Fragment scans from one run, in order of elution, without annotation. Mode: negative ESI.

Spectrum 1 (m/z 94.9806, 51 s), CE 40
57.049 11
76.970 100
94.981 94

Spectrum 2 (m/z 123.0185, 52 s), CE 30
51.068 28
79.957 100
92.104 27
93.985 28

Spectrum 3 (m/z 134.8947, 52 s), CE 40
65.015 1
66.010 10
92.026 1
93.021 6
93.063 1
99.926 4
108.032 7
134.895 100

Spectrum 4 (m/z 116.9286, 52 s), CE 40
66.010 13
74.025 14
75.899 9
90.010 86
100.926 100

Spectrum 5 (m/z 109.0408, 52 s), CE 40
66.010 54
81.046 32
109.041 100

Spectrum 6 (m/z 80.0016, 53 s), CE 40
65.303 14
77.168 17
77.472 15
80.002 100

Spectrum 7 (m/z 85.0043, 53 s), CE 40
50.914 100
70.151 90

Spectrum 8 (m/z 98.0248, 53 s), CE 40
51.523 10
54.105 10
59.032 9
98.025 100

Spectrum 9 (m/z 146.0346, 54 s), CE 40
61.988 45
66.010 100
92.013 20
117.021 11
118.016 27
119.024 26
146.036 93

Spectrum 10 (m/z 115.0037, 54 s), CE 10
59.014 100

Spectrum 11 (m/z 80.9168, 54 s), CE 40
51.056 5
55.080 6
80.917 100

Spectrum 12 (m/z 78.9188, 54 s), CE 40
51.290 7
64.209 6
70.746 6
72.349 6
74.824 6
78.919 100

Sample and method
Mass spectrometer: Thermo Orbitrap Exploris 120
This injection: run type: pooled QC; chromatography: HILIC; Premier ZHILIC column (2.1 × 100 mm, 1.7 μm); material: Colon
Dataset: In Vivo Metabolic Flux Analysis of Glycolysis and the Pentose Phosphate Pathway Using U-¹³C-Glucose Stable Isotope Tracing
